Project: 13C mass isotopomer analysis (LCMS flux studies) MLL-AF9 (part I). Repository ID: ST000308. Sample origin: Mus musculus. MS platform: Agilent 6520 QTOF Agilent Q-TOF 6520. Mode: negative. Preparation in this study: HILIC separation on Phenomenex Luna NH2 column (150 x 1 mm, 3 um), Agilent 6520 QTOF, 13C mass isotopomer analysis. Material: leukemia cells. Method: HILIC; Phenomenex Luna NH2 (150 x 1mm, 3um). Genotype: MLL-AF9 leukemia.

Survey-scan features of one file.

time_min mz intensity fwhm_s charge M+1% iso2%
1.93 715.607 1.5e4 20 1 54 -
1.93 869.676 7.0e3 14 1 69 -
1.93 766.536 7.0e3 16 1 54 -
1.93 768.552 6.5e3 16 1 49 -
1.94 776.560 6.4e3 15 1 52 -
1.96 564.342 1.3e4 11 1 37 12
1.99 417.320 5.0e6 22 1 25 4
1.99 59.014 6.7e5 23 1 2 -
2.01 445.352 6.5e4 13 1 28 6
2.01 682.577 1.8e4 17 - - -
2.01 703.558 1.2e4 12 - - -
2.01 551.341 9.4e3 12 1 53 34
2.01 426.353 9.1e3 11 1 39 -
2.01 599.522 9.0e3 15 - - -
2.01 675.519 8.4e3 10 1 49 -
2.01 704.601 7.7e3 8 - - -
2.02 680.564 3.6e4 30 - - -
2.02 846.647 2.2e4 27 1 64 43
2.02 625.503 1.5e4 9 - - -
2.02 844.640 1.4e4 31 - - -
2.02 654.541 1.1e4 8 - - -
2.02 806.590 6.8e3 23 1 49 -
2.02 782.644 6.8e3 11 1 52 -
2.04 601.461 2.8e4 9 - - -
2.06 666.597 1.2e4 23 1 55 -
2.07 365.245 1.1e5 32 1 20 36
2.07 818.626 2.8e4 23 1 52 50
2.07 822.587 9.6e3 17 1 52 47
2.09 602.526 7.9e4 14 - - -
2.09 629.487 6.9e4 13 - - -
2.09 403.305 5.7e4 26 1 31 -
2.09 631.503 3.7e4 10 - - -
2.09 604.523 3.5e4 14 - - -
2.09 630.518 2.7e4 8 - - -
2.09 651.515 2.0e4 6 1 47 -
2.09 681.545 1.7e4 12 - - -
2.09 702.591 1.1e4 17 - - -
2.09 431.332 8.4e3 9 - - -
2.09 692.649 6.6e3 10 - - -
2.11 393.276 3.7e6 17 1 23 34
2.11 627.478 6.5e4 10 1 41 -
2.11 611.361 1.7e4 17 1 50 28
2.11 633.513 1.0e4 12 1 33 -
2.11 134.893 6.8e3 14 - - -
2.11 708.646 6.4e3 18 - - -
2.12 491.343 1.9e4 9 1 38 18
2.14 402.314 8.6e3 18 - - -
2.14 842.633 7.8e3 16 1 59 -
2.16 424.308 8.2e3 17 - - -
2.17 653.494 2.9e4 9 - - -
2.17 587.320 1.5e4 15 1 49 55
2.17 527.317 1.4e4 12 1 42 51
2.17 654.512 1.3e4 9 - - -
2.17 664.556 7.3e3 15 - - -
2.17 665.540 6.6e3 15 - - -
2.17 692.641 6.4e3 10 - - -
2.19 421.308 8.2e4 17 1 27 35
2.19 656.546 2.7e4 11 - - -
2.19 663.533 1.6e4 16 - - -
2.19 691.560 6.3e3 11 - - -
2.21 655.507 5.1e4 14 - - -
2.22 657.524 3.0e4 16 - - -
2.22 733.575 9.9e3 18 - - -
2.22 689.555 9.7e3 13 - - -
2.24 449.339 1.1e5 8 1 29 36
2.24 658.581 3.5e4 17 - - -
2.24 473.383 2.4e4 11 1 29 -
2.24 687.598 1.4e4 18 1 54 -
2.26 659.542 8.7e4 14 - - -
2.26 677.548 7.4e4 16 1 53 59
2.26 684.603 6.7e4 20 1 47 45
2.26 955.973 4.0e4 15 1 21 33
2.26 668.609 3.8e4 15 1 49 46
2.26 660.555 3.8e4 14 - - -
2.26 996.012 1.9e4 19 1 24 -
2.26 119.035 9.9e3 15 - - -
2.26 641.570 9.1e3 22 - - -
2.27 441.132 2.5e5 7 1 30 41
2.27 661.538 3.8e4 14 1 41 -
2.27 682.588 3.2e4 13 - - -
2.27 233.153 2.6e4 5 1 16 -
2.27 683.584 2.4e4 22 - - -
2.27 635.208 2.3e4 9 1 43 52
2.27 321.074 1.9e4 8 1 24 49
2.27 701.588 1.8e4 9 - - -
2.27 599.231 1.6e4 9 1 48 25
2.27 635.481 1.6e4 7 1 44 44
2.27 642.588 1.5e4 19 1 44 35
2.27 515.150 1.0e4 8 1 41 53
2.27 395.092 9.2e3 5 - - -
2.27 359.116 7.5e3 16 1 31 19
2.29 405.155 9.5e4 8 1 31 12
2.29 285.097 2.2e4 8 1 25 14
2.29 425.303 2.1e4 12 1 25 49
2.29 467.312 2.0e4 34 1 27 37
2.29 501.097 1.3e4 5 1 36 49
2.29 479.173 8.3e3 9 1 43 25
2.31 519.109 3.8e4 4 1 36 26
2.31 271.099 2.2e4 5 1 20 -
2.31 525.142 1.1e4 5 1 38 23
